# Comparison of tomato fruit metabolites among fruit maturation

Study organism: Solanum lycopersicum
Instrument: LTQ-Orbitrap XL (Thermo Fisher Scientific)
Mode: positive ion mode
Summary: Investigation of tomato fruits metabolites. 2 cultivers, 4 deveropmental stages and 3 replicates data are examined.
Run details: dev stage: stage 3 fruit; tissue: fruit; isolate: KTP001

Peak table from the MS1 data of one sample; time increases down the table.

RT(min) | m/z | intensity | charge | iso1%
26.01 | 198.421 | 4.8e4 | - | -
26.01 | 578.181 | 4.7e4 | - | -
26.01 | 324.202 | 4.7e4 | - | -
26.01 | 190.089 | 4.5e4 | - | -
26.01 | 273.170 | 4.2e4 | - | -
26.01 | 190.084 | 4.1e4 | - | -
26.01 | 190.019 | 4.1e4 | - | -
26.01 | 190.092 | 4.0e4 | - | -
26.03 | 289.092 | 1.2e5 | - | -
26.03 | 1050.051 | 7.3e4 | 2 | 135
26.03 | 271.081 | 7.1e4 | - | -
26.03 | 578.119 | 5.9e4 | - | -
26.03 | 322.186 | 5.2e4 | - | -
26.03 | 392.228 | 4.6e4 | - | -
26.03 | 289.165 | 4.3e4 | - | -
26.03 | 201.112 | 4.0e4 | - | -
26.03 | 190.095 | 4.0e4 | - | -
26.03 | 190.022 | 3.9e4 | - | -
26.06 | 122.399 | 1.0e5 | - | -
26.06 | 199.217 | 9.5e4 | - | -
26.06 | 545.256 | 8.5e4 | 1 | 29
26.06 | 1059.055 | 7.7e4 | 2 | 120
26.06 | 578.149 | 6.2e4 | - | -
26.06 | 472.246 | 5.9e4 | - | -
26.06 | 190.086 | 5.1e4 | - | -
26.06 | 680.035 | 4.7e4 | - | -
26.06 | 122.343 | 4.3e4 | - | -
26.06 | 336.202 | 4.2e4 | - | -
26.06 | 198.424 | 4.1e4 | - | -
26.06 | 190.097 | 3.6e4 | - | -
26.06 | 239.164 | 3.5e4 | - | -
26.08 | 1082.575 | 2.3e5 | 1 | 46
26.08 | 118.617 | 2.0e5 | - | -
26.08 | 560.739 | 1.3e5 | - | -
26.08 | 1092.070 | 1.1e5 | 2 | 100
26.08 | 327.054 | 1.0e5 | - | -
26.08 | 1066.598 | 6.3e4 | - | -
26.08 | 578.016 | 6.0e4 | 3 | 111
26.08 | 575.254 | 4.9e4 | 2 | 106
26.08 | 577.955 | 4.2e4 | - | -
26.08 | 578.168 | 3.9e4 | - | -
26.08 | 309.988 | 3.8e4 | - | -
26.08 | 199.227 | 3.6e4 | - | -
26.08 | 257.138 | 3.4e4 | - | -
26.08 | 190.103 | 3.4e4 | - | -
26.10 | 900.495 | 1.8e5 | 1 | 55
26.10 | 576.389 | 7.1e4 | - | -
26.10 | 266.388 | 6.9e4 | - | -
26.10 | 119.341 | 6.6e4 | - | -
26.10 | 327.062 | 5.7e4 | - | -
26.10 | 243.123 | 4.9e4 | - | -
26.10 | 578.238 | 4.3e4 | - | -
26.10 | 266.638 | 4.3e4 | - | -
26.10 | 993.033 | 4.3e4 | 2 | 99
26.10 | 190.034 | 4.1e4 | - | -
26.10 | 190.016 | 3.8e4 | - | -
26.10 | 378.212 | 3.7e4 | - | -
26.10 | 255.123 | 3.5e4 | - | -
26.13 | 327.047 | 9.3e4 | - | -
26.13 | 636.411 | 7.6e4 | 1 | 46
26.13 | 578.253 | 6.8e4 | - | -
26.13 | 578.323 | 5.6e4 | - | -
26.13 | 562.259 | 5.5e4 | - | -
26.13 | 1083.066 | 5.3e4 | 2 | 196
26.13 | 578.307 | 5.1e4 | - | -
26.13 | 541.791 | 5.1e4 | - | -
26.13 | 578.273 | 4.9e4 | - | -
26.13 | 567.265 | 4.4e4 | - | -
26.13 | 346.956 | 4.0e4 | - | -
26.13 | 119.452 | 3.4e4 | - | -
26.15 | 1065.505 | 1.3e5 | - | -
26.15 | 1065.593 | 1.0e5 | - | -
26.15 | 1065.490 | 9.9e4 | - | -
26.15 | 545.758 | 6.8e4 | - | -
26.15 | 464.230 | 4.7e4 | - | -
26.15 | 199.233 | 3.6e4 | - | -
26.18 | 561.256 | 2.7e5 | 2 | 41
26.18 | 122.288 | 1.9e5 | - | -
26.18 | 309.004 | 1.2e5 | - | -
26.18 | 1085.574 | 9.7e4 | - | -
26.18 | 625.276 | 9.6e4 | - | -
26.18 | 578.141 | 7.1e4 | 3 | 67
26.18 | 578.065 | 6.5e4 | - | -
26.18 | 213.149 | 6.5e4 | - | -
26.18 | 1103.092 | 5.5e4 | - | -
26.18 | 761.469 | 4.2e4 | - | -
26.18 | 583.240 | 4.1e4 | - | -
26.18 | 241.143 | 3.6e4 | - | -
26.21 | 199.220 | 1.0e5 | - | -
26.21 | 382.029 | 9.4e4 | - | -
26.21 | 578.364 | 8.5e4 | - | -
26.21 | 578.542 | 5.7e4 | - | -
26.21 | 334.186 | 5.0e4 | - | -
26.21 | 199.230 | 4.6e4 | - | -
26.21 | 569.242 | 4.4e4 | - | -
26.21 | 376.233 | 4.3e4 | - | -
26.21 | 304.175 | 4.3e4 | - | -
26.21 | 278.160 | 3.8e4 | - | -
26.21 | 198.414 | 3.8e4 | - | -
26.21 | 260.149 | 3.6e4 | - | -
26.21 | 479.211 | 3.5e4 | - | -
26.24 | 327.031 | 6.8e4 | - | -
26.24 | 387.274 | 3.7e4 | - | -
26.27 | 381.035 | 1.3e5 | - | -
26.27 | 215.128 | 5.6e4 | - | -
26.27 | 235.175 | 5.2e4 | - | -
26.27 | 249.206 | 4.0e4 | - | -
26.30 | 1102.699 | 4.7e4 | - | -
26.33 | 578.434 | 3.9e4 | - | -
26.36 | 696.192 | 1.9e5 | 1 | 35
26.36 | 679.166 | 1.2e5 | 1 | 39
26.36 | 499.123 | 9.0e4 | 1 | 31
26.36 | 517.134 | 3.6e4 | - | -
26.40 | 420.259 | 3.4e4 | - | -
26.43 | 271.154 | 4.9e4 | - | -
26.43 | 302.196 | 3.8e4 | - | -
26.50 | 1035.537 | 1.3e5 | 1 | 53
26.50 | 199.222 | 5.9e4 | - | -
26.53 | 327.043 | 6.7e4 | - | -
26.53 | 740.458 | 5.0e4 | - | -
26.53 | 275.200 | 4.9e4 | - | -
26.53 | 1070.575 | 4.8e4 | - | -
26.57 | 523.254 | 7.3e4 | 1 | 30
26.57 | 578.198 | 4.0e4 | - | -
26.57 | 404.264 | 3.6e4 | - | -
26.60 | 748.302 | 6.0e4 | 1 | 31
26.60 | 235.175 | 4.1e4 | - | -
26.60 | 578.173 | 3.6e4 | - | -
26.63 | 578.243 | 3.4e4 | - | -
26.66 | 216.196 | 1.0e5 | - | -
26.66 | 811.919 | 3.7e4 | - | -
26.70 | 273.076 | 1.1e5 | 1 | 21
26.70 | 327.053 | 5.6e4 | - | -
26.80 | 578.332 | 3.5e4 | - | -
26.86 | 199.225 | 6.5e4 | - | -
26.86 | 334.222 | 4.6e4 | - | -
26.86 | 938.532 | 3.9e4 | 1 | 67
26.86 | 100.389 | 3.8e4 | - | -
26.89 | 316.212 | 4.0e4 | - | -
26.96 | 199.228 | 6.1e4 | - | -
26.96 | 696.265 | 4.2e4 | - | -
26.96 | 110.020 | 3.6e4 | - | -
27.02 | 578.074 | 4.7e4 | - | -
27.05 | 199.230 | 8.0e4 | - | -
27.05 | 229.143 | 6.0e4 | - | -
27.05 | 364.233 | 4.8e4 | - | -
27.05 | 327.054 | 4.3e4 | - | -
27.08 | 578.020 | 4.9e4 | - | -
27.08 | 290.196 | 4.5e4 | - | -
27.11 | 332.207 | 5.2e4 | - | -
27.14 | 390.249 | 4.5e4 | - | -
27.17 | 807.345 | 3.0e5 | 1 | 46
27.17 | 645.292 | 2.6e5 | 1 | 40
27.17 | 147.031 | 5.2e4 | - | -
27.17 | 235.177 | 5.0e4 | - | -
27.20 | 235.184 | 6.4e4 | - | -
27.20 | 362.217 | 4.8e4 | - | -
27.23 | 235.175 | 3.6e4 | - | -
27.27 | 327.048 | 5.5e4 | - | -
27.30 | 661.287 | 6.4e4 | - | -
27.33 | 352.233 | 4.3e4 | - | -
27.38 | 523.254 | 1.1e5 | 1 | 35
27.38 | 275.200 | 8.4e4 | 1 | 23
27.38 | 541.264 | 8.1e4 | 1 | 35
27.41 | 558.291 | 5.8e4 | 1 | 31
27.44 | 578.099 | 4.0e4 | - | -
27.46 | 235.185 | 6.4e4 | - | -
27.46 | 185.534 | 4.1e4 | - | -
27.49 | 577.930 | 4.8e4 | - | -
27.49 | 184.514 | 4.8e4 | - | -
27.49 | 577.983 | 3.9e4 | - | -
27.51 | 153.018 | 1.4e5 | - | -
27.51 | 327.081 | 6.5e4 | - | -
27.51 | 577.767 | 4.1e4 | - | -
27.54 | 273.058 | 1.3e5 | 1 | 24
27.54 | 273.044 | 6.3e4 | - | -
27.54 | 190.059 | 5.2e4 | - | -
27.54 | 190.051 | 4.9e4 | - | -
27.54 | 273.115 | 4.8e4 | - | -
27.54 | 273.133 | 4.7e4 | - | -
27.54 | 205.028 | 4.1e4 | - | -
27.54 | 190.034 | 3.9e4 | - | -
27.54 | 273.024 | 3.7e4 | - | -
27.56 | 273.097 | 7.8e4 | 2 | 38
27.56 | 273.049 | 7.7e4 | - | -
27.56 | 327.064 | 7.5e4 | - | -
27.56 | 273.101 | 7.2e4 | 2 | 42
27.56 | 343.039 | 4.9e4 | - | -
27.56 | 190.044 | 4.3e4 | - | -
27.56 | 577.739 | 3.9e4 | - | -
27.56 | 190.030 | 3.6e4 | - | -
27.58 | 274.072 | 8.9e4 | - | -
27.58 | 199.233 | 8.8e4 | - | -
27.58 | 1181.596 | 5.9e4 | 1 | 42
27.58 | 190.054 | 5.8e4 | - | -
27.58 | 341.051 | 5.3e4 | - | -
27.58 | 190.047 | 4.6e4 | - | -
27.58 | 190.038 | 4.6e4 | - | -
27.58 | 274.070 | 4.3e4 | - | -
27.58 | 198.441 | 3.7e4 | - | -
